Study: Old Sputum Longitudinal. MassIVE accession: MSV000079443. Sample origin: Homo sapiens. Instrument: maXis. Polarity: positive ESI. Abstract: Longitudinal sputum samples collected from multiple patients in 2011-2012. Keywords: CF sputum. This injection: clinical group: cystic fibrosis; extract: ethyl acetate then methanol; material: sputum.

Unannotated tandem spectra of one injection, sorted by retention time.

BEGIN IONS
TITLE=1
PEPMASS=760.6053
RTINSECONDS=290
72.8807 18
110.0651 11
131.0865 16
184.0673 100
185.0716 17
217.1296 12
288.9168 14
296.1682 12
301.0640 12
308.8988 13
340.2823 15
342.1860 15
342.2838 16
343.0256 12
389.0452 11
396.2359 19
413.2500 14
430.2791 12
434.8681 12
437.2032 36
438.1932 12
453.1538 12
454.1835 10
486.2463 12
521.5312 11
540.8163 13
551.4962 11
558.2963 16
575.5054 15
577.5117 21
599.3149 14
603.2958 14
642.7352 13
667.0043 11
699.8207 16
760.5971 30
END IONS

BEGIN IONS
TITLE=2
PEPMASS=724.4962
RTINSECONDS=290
110.0651 5
119.0805 5
132.0976 5
167.1146 4
184.0687 18
187.1409 5
258.1113 4
267.1290 5
292.2948 4
310.1309 5
313.1866 4
335.2619 5
349.1251 4
349.1623 4
350.2077 4
356.3029 4
399.7843 5
432.0183 4
437.1913 100
438.1061 4
438.1975 20
439.1927 6
439.2520 4
440.1885 4
441.1095 4
442.3012 4
470.1322 4
473.2086 4
510.7962 4
525.9249 5
540.8487 4
583.7535 4
593.8238 5
659.0588 4
690.3268 4
721.6727 5
END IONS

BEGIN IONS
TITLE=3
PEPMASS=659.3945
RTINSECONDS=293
132.0790 22
203.0723 14
223.1302 21
229.1498 21
234.1218 17
242.1006 19
244.2538 18
245.2467 17
245.2716 17
258.1364 14
261.1852 20
279.1126 17
335.1702 17
364.1411 15
437.1879 100
438.2010 22
439.2137 15
440.1982 16
441.8779 14
457.2789 17
481.2570 21
482.3400 20
485.2763 18
492.2037 22
516.1782 18
524.2690 15
545.2939 18
551.3409 14
560.9780 18
567.1301 15
568.9937 23
573.2776 27
593.8276 19
640.3605 18
644.1572 20
657.4547 14
END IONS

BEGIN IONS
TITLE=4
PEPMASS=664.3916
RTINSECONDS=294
108.1156 8
110.0607 12
120.0723 20
129.0983 19
155.0809 16
160.1161 13
166.0871 21
173.1163 17
190.0422 17
199.1730 18
207.8634 15
260.1990 18
261.0759 22
313.1579 17
328.1124 19
346.1754 15
356.7492 17
399.2388 24
431.2570 16
437.1890 100
437.4850 14
438.0844 11
438.1982 19
438.2140 21
439.1938 34
441.1045 20
446.7509 14
478.7941 15
479.8221 23
481.1915 17
496.9690 15
505.7671 15
527.1566 17
573.1157 11
578.5151 16
641.2772 23
END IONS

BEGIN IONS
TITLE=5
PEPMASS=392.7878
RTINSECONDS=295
107.0960 30
110.0607 49
113.0510 51
138.1261 43
149.0148 48
162.9380 40
164.9173 58
170.9815 54
191.1765 34
198.1857 47
221.9310 39
226.8964 25
244.9849 27
270.1479 70
282.8074 59
284.2916 29
301.2911 46
311.1119 32
312.1058 34
321.1927 43
328.1374 40
328.3192 56
329.8660 34
330.0503 41
331.2116 42
333.2242 48
337.1909 31
338.2110 44
339.2253 53
344.2493 51
349.2284 33
351.9627 23
371.0374 36
390.3560 100
END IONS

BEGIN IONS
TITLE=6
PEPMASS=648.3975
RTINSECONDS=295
66.0065 27
95.9848 25
104.0460 25
133.0984 24
136.0690 22
177.0996 28
185.0912 20
188.0861 20
201.1248 21
217.1303 100
218.1387 23
219.1342 24
229.1486 55
230.2382 20
245.1273 59
293.1110 22
324.2853 25
438.1908 39
439.2176 27
449.2689 21
455.5105 32
462.2570 29
492.2829 28
494.2138 22
513.9518 20
534.0948 21
534.9319 20
541.2963 21
542.2872 24
554.9295 20
570.2896 20
585.8065 22
598.3494 20
608.8093 25
620.7966 29
637.3581 24
END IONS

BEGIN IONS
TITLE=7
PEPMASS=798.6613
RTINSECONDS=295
158.9500 11
184.0154 10
184.0664 100
185.0749 16
186.0711 16
201.0360 13
226.1179 13
233.1212 16
340.2888 18
384.2987 14
437.2091 14
438.1920 14
440.1353 24
453.1654 13
463.2799 13
470.3165 15
475.3001 15
534.3983 13
534.8077 10
566.2205 11
575.9479 16
576.2535 16
589.2207 13
597.3376 15
601.3462 19
667.9228 13
668.7097 21
704.8384 10
736.5137 16
736.5569 10
748.7667 17
769.3928 10
781.2867 11
795.6257 12
796.5927 14
796.6415 13
END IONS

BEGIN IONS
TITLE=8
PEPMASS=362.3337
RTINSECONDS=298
87.9164 7
102.0827 5
114.0816 11
117.9583 13
124.9812 13
132.0966 37
134.0943 12
146.1164 4
154.1532 11
156.9822 14
162.8569 10
164.8127 7
171.1092 10
187.0617 11
212.2377 11
213.2331 10
220.8153 5
238.8827 13
248.0840 12
256.2589 21
257.2625 13
257.8776 4
258.2707 14
265.1682 14
266.2741 8
290.1147 8
296.2466 13
297.8170 6
298.3116 10
299.7979 3
300.2852 100
301.2846 22
303.2042 7
305.7697 3
END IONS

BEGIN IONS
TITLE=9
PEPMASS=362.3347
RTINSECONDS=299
83.9785 17
102.0848 15
105.0225 14
132.0905 14
147.1162 10
160.9835 18
165.9950 8
168.0572 26
175.0722 12
184.1831 20
203.0215 13
212.2320 15
213.2390 13
214.8837 15
217.0239 11
227.1036 20
232.0699 9
238.2713 8
255.9739 16
256.2581 70
257.2640 30
258.2709 15
272.2518 8
284.7753 12
291.6928 10
299.1423 9
300.1909 14
300.2870 100
300.3194 18
301.2905 27
314.1976 9
337.1988 14
343.3386 11
344.3125 10
345.3226 12
346.2275 15
END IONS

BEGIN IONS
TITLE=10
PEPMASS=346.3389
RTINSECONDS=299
102.0854 31
124.1109 22
146.9980 21
171.9535 3
195.0781 29
209.8995 22
210.9789 14
223.0948 20
240.2254 23
240.2695 29
247.1011 29
248.1405 24
269.1617 12
283.1559 21
284.2911 100
285.2959 26
286.2982 26
303.1905 26
303.2702 11
328.3217 22
END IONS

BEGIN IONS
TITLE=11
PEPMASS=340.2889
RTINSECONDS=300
109.0882 14
113.0512 15
165.1604 16
183.1666 17
183.9861 17
195.0976 13
208.9983 5
215.0617 13
219.2101 16
234.9020 16
240.2287 100
256.2828 18
264.2685 16
296.2537 13
297.1138 10
325.2432 14
332.0165 15
END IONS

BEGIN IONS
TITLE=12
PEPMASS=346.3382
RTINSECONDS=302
57.0325 15
118.0599 14
119.0803 17
123.1198 24
126.9620 17
134.9783 20
150.1019 22
168.9973 25
170.9580 20
192.9857 24
225.0365 19
228.9332 25
240.2253 25
240.2593 5
241.1421 16
241.8687 8
242.2370 23
259.8014 10
282.9283 21
284.0102 16
284.2383 21
284.2915 100
285.0271 4
285.2936 29
289.1363 25
310.1480 10
317.7943 14
344.2054 22
END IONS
